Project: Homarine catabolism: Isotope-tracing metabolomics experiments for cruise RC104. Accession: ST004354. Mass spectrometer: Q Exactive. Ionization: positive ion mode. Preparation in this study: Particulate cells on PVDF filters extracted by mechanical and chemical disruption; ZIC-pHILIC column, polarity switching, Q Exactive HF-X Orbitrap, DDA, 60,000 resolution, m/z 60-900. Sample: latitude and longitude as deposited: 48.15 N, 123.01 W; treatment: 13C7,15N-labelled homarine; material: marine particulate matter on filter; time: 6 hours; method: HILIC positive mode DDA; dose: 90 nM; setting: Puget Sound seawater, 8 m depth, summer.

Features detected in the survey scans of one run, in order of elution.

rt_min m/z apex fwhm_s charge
2.95 199.169 6.5e3 7 -
2.97 148.097 2.1e4 8 -
2.97 269.063 6.9e3 32 -
3.00 126.055 8.0e3 16 -
3.02 166.097 1.4e4 33 -
3.02 149.071 1.2e4 41 -
3.02 185.092 8.2e3 75 -
3.02 199.108 7.3e3 21 -
3.02 244.118 7.1e3 17 -
3.02 268.175 6.4e3 17 -
3.05 255.947 8.2e3 23 -
3.05 187.126 6.8e3 89 -
3.05 111.067 6.2e3 20 -
3.07 148.097 3.1e4 9 -
3.07 321.169 1.2e4 31 -
3.09 264.108 2.7e4 58 -
3.12 170.970 2.3e4 31 -
3.14 292.139 4.7e4 58 -
3.14 95.044 7.7e3 28 -
3.17 194.046 9.5e3 29 -
3.17 217.122 6.8e3 26 -
3.17 610.183 6.5e3 23 -
3.19 229.070 1.0e4 58 -
3.19 220.169 9.9e3 126 -
3.19 65.027 8.1e3 50 -
3.19 93.034 6.7e3 22 -
3.19 210.058 6.5e3 7 -
3.22 148.097 2.9e4 24 -
3.22 84.081 8.7e3 36 -
3.22 168.077 7.9e3 38 -
3.22 128.082 7.0e3 67 -
3.22 313.143 6.4e3 19 -
3.24 126.066 2.0e4 37 -
3.26 94.546 7.5e3 16 -
3.32 213.094 7.8e3 29 -
3.32 273.073 7.4e3 9 -
3.34 83.075 6.8e3 182 -
3.37 126.055 7.8e3 16 -
3.37 316.188 7.3e3 158 -
3.37 162.907 6.5e3 153 -
3.37 174.185 6.2e3 31 -
3.39 268.147 1.6e4 22 -
3.39 141.954 6.1e3 33 -
3.41 84.058 3.6e4 50 -
3.41 129.066 8.6e3 79 -
3.41 268.154 8.0e3 72 -
3.44 142.097 1.4e4 22 -
3.44 146.081 1.3e4 82 -
3.47 126.055 7.1e3 37 -
3.47 213.094 7.0e3 24 -
3.49 166.107 8.7e3 74 -
3.49 332.071 7.1e3 16 -
3.52 171.099 8.0e3 25 -
3.52 234.918 6.2e3 58 -
3.54 134.081 1.7e4 24 -
3.54 192.123 1.5e4 45 -
3.54 82.066 1.3e4 38 -
3.54 131.082 9.5e3 122 -
3.54 248.149 7.3e3 50 -
3.54 97.065 6.4e3 42 -
3.56 179.970 2.2e4 24 -
3.56 328.160 8.9e3 28 -
3.56 235.129 6.4e3 22 -
3.62 203.139 8.3e3 52 -
3.62 203.046 6.7e3 19 -
3.64 237.133 6.2e3 9 -
3.66 282.154 6.9e3 42 -
3.69 296.045 6.8e3 72 -
3.71 246.036 1.4e4 36 -
3.71 113.071 1.4e4 45 -
3.71 344.299 6.1e3 19 -
3.74 399.394 6.9e3 59 -
3.76 155.034 2.3e4 24 -
3.79 112.051 2.2e4 42 -
3.79 215.089 1.1e4 21 -
3.79 213.073 7.8e3 18 -
3.81 160.901 7.8e3 173 -
3.84 73.040 6.6e3 19 -
3.86 145.097 5.9e4 29 -
3.86 170.092 2.2e4 34 -
3.86 182.970 1.5e4 15 -
3.86 252.109 8.3e3 41 -
3.86 227.139 6.4e3 28 -
3.86 278.202 6.2e3 41 -
3.89 190.155 1.1e4 34 -
3.89 163.933 6.1e3 34 -
3.91 270.154 2.7e4 29 -
3.91 98.060 1.1e4 41 -
3.91 121.089 6.9e3 31 -
3.93 142.123 5.2e4 38 -
3.93 253.128 1.8e4 22 -
3.93 170.129 7.0e3 163 -
3.93 118.123 6.9e3 39 -
3.93 438.378 6.8e3 21 -
3.93 298.186 6.6e3 32 -
3.96 128.071 4.0e4 28 -
3.96 107.086 1.1e4 40 -
3.96 134.071 7.6e3 26 -
3.96 126.091 7.1e3 108 -
3.98 78.956 2.0e4 179 -
